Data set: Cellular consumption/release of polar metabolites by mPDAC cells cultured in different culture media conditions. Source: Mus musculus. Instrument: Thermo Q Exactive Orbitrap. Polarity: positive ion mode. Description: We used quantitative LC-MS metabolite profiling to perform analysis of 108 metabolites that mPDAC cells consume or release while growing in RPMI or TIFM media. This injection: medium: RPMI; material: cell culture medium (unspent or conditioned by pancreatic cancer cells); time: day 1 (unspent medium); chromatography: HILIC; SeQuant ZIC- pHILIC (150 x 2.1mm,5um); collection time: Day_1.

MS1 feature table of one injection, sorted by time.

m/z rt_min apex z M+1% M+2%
934.499 5.84 7.9e4 - - -
173.092 5.84 5.6e4 - - -
142.086 5.84 5.6e4 - - -
108.068 5.84 4.8e4 - - -
297.163 5.86 1.1e5 - - -
512.417 5.86 7.8e4 - - -
294.444 5.86 5.9e4 - - -
479.398 5.86 5.4e4 - - -
424.107 5.88 1.1e5 - - -
283.118 5.88 9.9e4 - - -
305.100 5.88 9.6e4 - - -
335.097 5.88 7.4e4 - - -
259.138 5.88 6.7e4 - - -
83.411 5.88 6.6e4 - - -
162.097 5.88 6.2e4 - - -
681.483 5.88 5.8e4 - - -
234.918 5.88 4.9e4 - - -
209.202 5.88 4.9e4 - - -
188.491 5.88 4.7e4 - - -
156.102 5.88 4.6e4 - - -
183.090 5.90 4.7e5 - - -
141.060 5.90 3.9e5 - - -
180.019 5.90 2.2e5 - - -
168.946 5.90 6.2e4 - - -
312.169 5.90 4.3e4 - - -
280.140 5.92 5.5e5 - - -
424.006 5.92 6.5e4 - - -
103.087 5.92 6.1e4 - - -
159.090 5.94 5.5e5 - - -
137.046 5.94 1.5e5 - - -
187.121 5.94 1.4e5 - - -
245.150 5.94 7.8e4 - - -
222.113 5.94 6.7e4 - - -
522.873 5.94 6.7e4 - - -
143.060 5.96 5.7e5 - - -
142.057 5.96 3.3e5 - - -
148.118 5.96 9.3e4 - - -
132.066 5.96 9.0e4 - - -
180.124 5.96 6.7e4 - - -
194.103 5.96 5.9e4 - - -
256.176 5.98 7.7e4 - - -
341.015 5.98 6.1e4 - - -
367.151 5.98 6.1e4 - - -
142.076 5.98 5.2e4 - - -
195.135 6.00 4.4e5 - - -
121.072 6.00 1.2e5 - - -
398.375 6.00 1.2e5 - - -
250.890 6.00 9.3e4 - - -
192.160 6.00 7.3e4 - - -
162.076 6.02 1.4e5 - - -
159.505 6.02 1.3e5 - - -
274.155 6.02 9.3e4 - - -
159.564 6.04 2.9e5 - - -
112.087 6.04 1.4e5 - - -
208.128 6.04 1.1e5 - - -
98.825 6.04 9.1e4 - - -
284.197 6.04 7.8e4 - - -
131.163 6.06 3.4e5 - - -
144.103 6.06 2.7e5 - - -
201.087 6.06 1.6e5 - - -
143.082 6.06 1.5e5 - - -
176.066 6.08 4.4e5 - - -
400.888 6.08 1.8e5 - - -
753.779 6.08 1.4e5 - - -
128.710 6.08 1.3e5 - - -
74.213 6.08 1.2e5 - - -
210.113 6.08 1.2e5 - - -
74.233 6.08 1.1e5 - - -
102.067 6.08 1.1e5 - - -
215.095 6.10 1.9e5 - - -
154.045 6.10 1.8e5 - - -
517.422 6.10 1.5e5 - - -
158.097 6.10 1.5e5 - - -
469.813 6.10 1.5e5 - - -
85.222 6.10 1.4e5 - - -
192.066 6.10 1.3e5 - - -
85.197 6.10 1.3e5 - - -
121.251 6.10 1.1e5 - - -
264.964 6.10 1.0e5 - - -
132.143 6.12 6.2e5 - - -
202.099 6.12 6.0e5 - - -
132.123 6.12 5.5e5 - - -
201.160 6.12 4.1e5 - - -
257.150 6.12 3.2e5 - - -
155.091 6.12 2.5e5 - - -
263.197 6.12 2.2e5 - - -
177.070 6.12 2.2e5 - - -
341.050 6.12 2.0e5 - - -
133.073 6.12 1.8e5 - - -
197.555 6.12 1.5e5 - - -
221.040 6.12 1.4e5 - - -
222.118 6.12 1.4e5 - - -
198.113 6.12 1.4e5 - - -
394.353 6.12 1.2e5 - - -
259.191 6.12 1.2e5 - - -
92.482 6.12 1.1e5 - - -
113.241 6.12 1.1e5 - - -
193.571 6.12 1.0e5 - - -
74.215 6.12 1.0e5 - - -
74.852 6.12 9.9e4 - - -
